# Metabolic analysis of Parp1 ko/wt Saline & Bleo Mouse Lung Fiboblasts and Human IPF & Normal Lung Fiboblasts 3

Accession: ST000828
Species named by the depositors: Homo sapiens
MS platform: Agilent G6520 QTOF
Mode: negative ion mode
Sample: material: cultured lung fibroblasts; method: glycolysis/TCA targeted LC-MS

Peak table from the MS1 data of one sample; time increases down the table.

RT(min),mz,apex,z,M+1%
16.41,273.093,1.2e3,-,-
16.41,318.074,9.5e2,-,-
16.41,197.057,8.6e2,-,-
16.41,366.031,7.1e2,-,-
16.43,229.089,7.8e2,-,-
16.43,171.102,7.3e2,-,-
16.43,210.087,7.2e2,-,-
16.43,653.118,6.9e2,-,-
16.44,160.008,1.2e3,-,-
16.44,403.988,9.0e2,-,-
16.46,193.055,8.9e2,-,-
16.46,136.890,8.4e2,-,-
16.46,388.012,7.6e2,-,-
16.48,235.180,8.3e2,-,-
16.48,1029.436,7.6e2,1,66
16.48,187.095,7.4e2,-,-
16.49,285.096,8.8e2,-,-
16.49,345.081,7.1e2,-,-
16.49,514.219,6.9e2,-,-
16.51,258.919,9.4e2,-,-
16.53,1176.234,1.2e3,-,-
16.53,968.000,1.1e3,-,-
16.53,939.999,9.1e2,-,-
16.53,1063.018,8.6e2,-,-
16.53,978.976,8.6e2,-,-
16.53,856.982,8.0e2,-,-
16.53,223.020,7.4e2,-,-
16.53,142.022,7.3e2,-,-
16.53,728.996,6.1e2,-,-
16.54,281.059,9.9e2,-,-
16.56,284.267,1.2e3,-,-
16.58,315.180,1.1e3,-,-
16.58,958.394,9.2e2,-,-
16.58,176.046,7.6e2,-,-
16.59,489.284,6.0e2,-,-
16.61,241.217,1.6e3,-,-
16.61,285.101,9.5e2,-,-
16.61,168.044,6.2e2,-,-
16.63,641.210,1.6e3,-,-
16.63,667.188,1.3e3,-,-
16.63,171.137,1.3e3,-,-
16.63,116.971,9.2e2,-,-
16.63,470.254,7.7e2,-,-
16.66,140.009,9.2e2,-,-
16.66,174.954,8.4e2,-,-
16.66,345.091,7.7e2,-,-
16.66,274.050,7.0e2,-,-
16.68,984.002,1.0e3,-,-
16.68,176.043,9.5e2,-,-
16.68,152.938,9.1e2,-,-
16.68,287.149,7.3e2,-,-
16.68,642.215,6.2e2,-,-
16.68,197.807,6.2e2,-,-
16.71,143.108,8.1e2,-,-
16.76,171.136,1.3e3,-,-
16.76,199.075,8.8e2,-,-
16.76,234.922,7.0e2,-,-
16.76,433.293,6.0e2,-,-
16.78,176.984,9.8e2,-,-
16.78,199.070,8.3e2,-,-
16.79,245.111,1.5e3,-,-
16.79,272.092,1.2e3,-,-
16.79,487.280,8.3e2,-,-
16.79,199.169,6.5e2,-,-
16.81,325.017,8.0e2,-,-
16.81,129.092,7.9e2,-,-
16.81,581.956,6.8e2,-,-
16.83,174.954,8.2e2,-,-
16.83,145.058,7.0e2,-,-
16.84,285.104,1.1e3,-,-
16.84,259.118,8.5e2,-,-
16.86,156.990,7.2e2,-,-
16.88,78.959,1.5e3,-,-
16.88,330.116,1.2e3,-,-
16.88,174.988,7.3e2,-,-
16.88,253.215,7.2e2,-,-
16.88,192.020,6.3e2,-,-
16.88,334.088,6.3e2,-,-
16.88,299.003,6.2e2,-,-
16.88,376.047,6.1e2,-,-
16.89,267.088,1.2e3,-,-
16.89,351.099,1.1e3,-,-
16.89,144.065,6.5e2,-,-
16.89,310.112,6.5e2,-,-
16.91,239.057,1.5e3,-,-
16.91,219.069,1.0e3,-,-
16.91,373.083,9.3e2,-,-
16.91,260.093,8.2e2,-,-
16.91,243.159,8.2e2,-,-
16.93,281.248,1.0e3,-,-
16.93,130.051,9.0e2,-,-
16.93,389.054,7.4e2,-,-
16.94,230.134,1.1e3,-,-
16.94,232.009,9.9e2,-,-
16.94,193.050,7.4e2,-,-
16.94,247.984,6.7e2,-,-
16.94,409.058,6.0e2,-,-
16.96,333.091,1.7e3,-,-
16.96,129.053,7.5e2,-,-
16.96,307.268,7.0e2,-,-
